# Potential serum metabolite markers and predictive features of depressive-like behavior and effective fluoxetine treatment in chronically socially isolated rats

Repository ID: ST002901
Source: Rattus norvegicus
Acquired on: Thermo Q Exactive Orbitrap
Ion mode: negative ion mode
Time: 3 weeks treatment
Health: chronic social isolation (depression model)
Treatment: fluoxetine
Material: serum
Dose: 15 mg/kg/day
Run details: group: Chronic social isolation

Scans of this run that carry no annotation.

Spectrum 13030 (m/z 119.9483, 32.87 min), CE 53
59.0524 4; 61.9882 100; 74.5252 4
115.1349 5

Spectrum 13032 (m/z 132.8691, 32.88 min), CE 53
54.4628 19; 68.3633 24; 91.7307 23
91.9744 24; 97.5041 24; 112.0671 22
132.8693 100

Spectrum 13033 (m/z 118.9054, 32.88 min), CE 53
50.9261 77; 51.0435 61; 52.0104 70
52.9344 77; 57.0411 60; 57.9798 79
65.0699 80; 66.0736 81; 68.9863 90
73.8866 79; 78.0963 78; 85.0740 78
91.0007 100; 101.0870 92; 105.1258 83
107.1386 82; 107.9892 88

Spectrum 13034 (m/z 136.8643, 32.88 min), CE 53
58.6501 58; 75.2412 58; 88.7458 56
91.9755 100; 136.8645 75

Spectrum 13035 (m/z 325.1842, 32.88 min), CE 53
79.9578 85; 91.9742 40; 119.0513 71
183.0133 100; 197.0287 55; 303.9935 53
325.1823 68

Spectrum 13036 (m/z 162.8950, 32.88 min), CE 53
56.8152 60; 59.5837 54; 60.1032 51
60.4842 53; 61.9883 100; 75.5828 58
90.1976 61; 137.1579 64

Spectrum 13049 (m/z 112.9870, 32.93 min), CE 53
51.4646 25; 60.4240 29; 68.9959 100
93.1916 32; 99.0677 32; 99.1880 34

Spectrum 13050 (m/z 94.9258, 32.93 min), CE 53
52.0548 93; 53.9423 81; 57.8643 77
59.7021 82; 60.8273 79; 62.6182 87
63.4836 75; 64.6063 100; 66.4672 84
90.5610 92

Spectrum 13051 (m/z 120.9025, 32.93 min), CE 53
59.0185 95; 61.6389 77; 70.0932 93
84.5761 100; 88.0227 79; 90.1650 77

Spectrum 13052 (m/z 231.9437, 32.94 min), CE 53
61.9883 100; 71.0968 54; 79.9996 56
159.0682 64

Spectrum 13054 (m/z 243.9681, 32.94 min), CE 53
54.0340 34; 73.3292 28; 73.8615 31
99.9269 100; 150.8131 31; 226.5873 40
232.5419 36; 240.5121 38

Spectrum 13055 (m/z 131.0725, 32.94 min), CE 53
62.1602 98; 64.0599 76; 67.8534 76
103.9912 100

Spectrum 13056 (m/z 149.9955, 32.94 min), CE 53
51.3763 71; 59.7402 70; 64.0922 88
84.1688 80; 120.6988 87; 128.8735 100

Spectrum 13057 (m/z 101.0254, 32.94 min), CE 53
60.4453 85; 62.1381 91; 74.1968 96
86.6338 100; 91.1236 94

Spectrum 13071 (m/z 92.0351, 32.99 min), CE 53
75.4010 34; 82.3349 36; 92.0355 100

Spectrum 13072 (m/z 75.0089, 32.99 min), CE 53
53.2603 36; 75.0090 100

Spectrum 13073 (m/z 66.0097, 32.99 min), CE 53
52.5347 5; 55.1025 5; 56.9062 5
66.0097 100

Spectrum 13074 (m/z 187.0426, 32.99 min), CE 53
51.8292 27; 61.2908 31; 70.1059 39
86.9265 33; 115.0221 100; 128.7937 37
150.6591 39; 155.5751 41; 161.4155 37
187.0421 54

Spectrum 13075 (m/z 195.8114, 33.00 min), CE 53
54.8100 51; 62.5457 45; 73.8445 53
79.5432 58; 95.6044 57; 106.8499 67
109.5012 63; 111.6072 59; 114.8401 51
146.2007 60; 160.8432 100

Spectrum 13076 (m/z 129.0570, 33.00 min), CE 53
51.1578 69; 52.6388 69; 54.2338 75
54.4250 72; 59.8992 95; 62.6325 80
63.2474 89; 66.7255 85; 84.9352 80
97.4374 88; 103.8737 100

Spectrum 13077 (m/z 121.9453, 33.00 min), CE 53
50.4654 16; 54.6199 16; 61.9855 15
61.9882 100; 62.1200 15; 67.4183 16
78.5988 17; 114.5750 19

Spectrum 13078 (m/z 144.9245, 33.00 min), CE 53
54.0856 77; 84.0281 95; 85.9974 82
96.0357 91; 96.0415 84; 132.1455 100
